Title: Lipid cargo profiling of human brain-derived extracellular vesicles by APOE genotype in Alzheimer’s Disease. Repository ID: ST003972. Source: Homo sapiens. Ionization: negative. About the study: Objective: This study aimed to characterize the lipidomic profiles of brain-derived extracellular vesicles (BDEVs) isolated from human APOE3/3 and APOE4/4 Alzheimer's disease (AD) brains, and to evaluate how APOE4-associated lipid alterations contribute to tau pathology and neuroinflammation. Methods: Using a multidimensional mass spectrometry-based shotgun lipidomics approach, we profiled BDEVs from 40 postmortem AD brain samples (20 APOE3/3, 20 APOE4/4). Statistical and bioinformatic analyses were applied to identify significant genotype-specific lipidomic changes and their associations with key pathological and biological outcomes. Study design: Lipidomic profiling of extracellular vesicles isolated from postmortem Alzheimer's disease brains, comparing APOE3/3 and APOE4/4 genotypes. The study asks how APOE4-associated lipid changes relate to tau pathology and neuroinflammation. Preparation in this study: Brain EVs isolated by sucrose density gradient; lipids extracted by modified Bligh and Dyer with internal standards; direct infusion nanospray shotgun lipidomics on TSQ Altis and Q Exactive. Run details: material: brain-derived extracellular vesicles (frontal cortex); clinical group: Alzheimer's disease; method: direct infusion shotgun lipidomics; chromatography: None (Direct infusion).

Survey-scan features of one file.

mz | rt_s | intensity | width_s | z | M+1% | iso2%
813.512 | 161 | 6.2e4 | 14 | - | - | -
713.374 | 161 | 5.4e4 | 5 | - | - | -
694.957 | 161 | 5.0e4 | 5 | - | - | -
875.678 | 161 | 5.0e4 | 5 | - | - | -
827.563 | 162 | 6.5e4 | 5 | - | - | -
799.552 | 162 | 6.3e4 | 6 | - | - | -
912.570 | 162 | 5.3e4 | 3 | - | - | -
740.984 | 163 | 6.3e4 | 10 | - | - | -
845.536 | 163 | 5.8e4 | 11 | - | - | -
881.521 | 163 | 5.8e4 | 5 | - | - | -
971.944 | 163 | 6.7e4 | 10 | - | - | -
922.657 | 163 | 6.4e4 | 5 | - | - | -
580.363 | 163 | 5.7e4 | 7 | - | - | -
567.130 | 163 | 5.7e4 | 10 | - | - | -
892.646 | 163 | 5.5e4 | 11 | - | - | -
937.942 | 163 | 4.8e4 | 6 | - | - | -
827.523 | 164 | 5.8e4 | 5 | - | - | -
815.529 | 164 | 5.5e4 | 3 | - | - | -
792.938 | 165 | 5.9e4 | 5 | - | - | -
585.435 | 165 | 5.2e4 | 4 | - | - | -
756.518 | 165 | 4.7e4 | 4 | - | - | -
740.482 | 166 | 6.2e4 | 4 | - | - | -
562.315 | 166 | 5.8e4 | 4 | - | - | -
768.958 | 168 | 6.6e4 | 19 | - | - | -
797.517 | 168 | 6.4e4 | 5 | - | - | -
893.538 | 168 | 6.1e4 | 5 | - | - | -
608.321 | 168 | 6.0e4 | 11 | - | - | -
842.518 | 168 | 5.9e4 | 8 | - | - | -
620.420 | 168 | 5.7e4 | 6 | - | - | -
591.403 | 168 | 5.0e4 | 4 | - | - | -
732.483 | 168 | 4.8e4 | 7 | - | - | -
835.569 | 169 | 6.5e4 | 13 | - | - | -
821.857 | 169 | 5.6e4 | 7 | - | - | -
753.506 | 169 | 5.5e4 | 6 | - | - | -
742.941 | 169 | 4.9e4 | 7 | - | - | -
889.581 | 169 | 6.1e4 | 21 | - | - | -
862.609 | 169 | 5.8e4 | 8 | - | - | -
868.607 | 169 | 5.2e4 | 5 | - | - | -
930.636 | 170 | 6.2e4 | 5 | - | - | -
853.509 | 170 | 6.0e4 | 8 | - | - | -
782.497 | 170 | 5.9e4 | 4 | - | - | -
827.523 | 170 | 5.8e4 | 3 | - | - | -
727.529 | 170 | 5.4e4 | 9 | - | - | -
827.492 | 170 | 5.0e4 | 6 | - | - | -
792.938 | 171 | 6.6e4 | 6 | - | - | -
820.546 | 171 | 6.5e4 | 6 | - | - | -
783.536 | 171 | 5.9e4 | 3 | - | - | -
700.602 | 171 | 5.7e4 | 5 | - | - | -
805.542 | 171 | 5.6e4 | 4 | - | - | -
799.533 | 171 | 6.5e4 | 5 | - | - | -
877.510 | 171 | 5.8e4 | 12 | - | - | -
819.615 | 171 | 5.7e4 | 3 | - | - | -
874.609 | 172 | 6.2e4 | 10 | - | - | -
858.624 | 172 | 6.2e4 | 8 | - | - | -
758.494 | 172 | 6.1e4 | 6 | - | - | -
815.529 | 172 | 5.7e4 | 3 | - | - | -
915.644 | 172 | 5.1e4 | 3 | - | - | -
659.576 | 172 | 4.9e4 | 4 | - | - | -
811.569 | 173 | 6.7e4 | 7 | - | - | -
782.498 | 173 | 6.4e4 | 8 | - | - | -
821.517 | 173 | 6.2e4 | 9 | - | - | -
817.505 | 173 | 6.0e4 | 8 | - | - | -
599.320 | 174 | 6.4e4 | 12 | - | - | -
728.513 | 174 | 6.1e4 | 3 | - | - | -
578.346 | 174 | 5.0e4 | 4 | - | - | -
785.515 | 174 | 4.9e4 | 3 | - | - | -
779.543 | 174 | 4.8e4 | 4 | - | - | -
787.569 | 174 | 6.6e4 | 12 | - | - | -
845.537 | 174 | 6.5e4 | 8 | - | - | -
935.670 | 174 | 6.4e4 | 4 | - | - | -
875.678 | 174 | 5.8e4 | 8 | - | - | -
562.315 | 174 | 5.5e4 | 5 | - | - | -
653.492 | 174 | 5.2e4 | 3 | - | - | -
729.489 | 175 | 6.0e4 | 5 | - | - | -
889.565 | 175 | 5.8e4 | 4 | - | - | -
692.379 | 175 | 4.9e4 | 6 | - | - | -
986.937 | 176 | 5.5e4 | 5 | - | - | -
565.133 | 176 | 6.2e4 | 4 | - | - | -
620.357 | 178 | 6.6e4 | 8 | - | - | -
606.378 | 178 | 6.6e4 | 16 | - | - | -
892.646 | 178 | 6.5e4 | 4 | - | - | -
807.553 | 178 | 6.0e4 | 6 | - | - | -
815.528 | 178 | 5.9e4 | 6 | - | - | -
638.368 | 178 | 5.7e4 | 5 | - | - | -
787.856 | 178 | 5.4e4 | 7 | - | - | -
657.505 | 178 | 5.1e4 | 4 | - | - | -
842.628 | 178 | 4.8e4 | 5 | - | - | -
935.670 | 179 | 6.7e4 | 4 | - | - | -
950.570 | 179 | 6.6e4 | 6 | - | - | -
700.602 | 179 | 5.1e4 | 4 | - | - | -
686.270 | 179 | 5.0e4 | 4 | - | - | -
632.492 | 180 | 6.7e4 | 7 | - | - | -
746.511 | 180 | 6.6e4 | 6 | - | - | -
853.508 | 180 | 6.4e4 | 4 | - | - | -
868.608 | 180 | 5.6e4 | 9 | - | - | -
698.471 | 180 | 6.4e4 | 15 | - | - | -
965.562 | 180 | 6.1e4 | 7 | - | - | -
637.356 | 181 | 6.1e4 | 4 | - | - | -
774.965 | 181 | 5.8e4 | 5 | - | - | -
709.442 | 181 | 5.6e4 | 6 | - | - | -
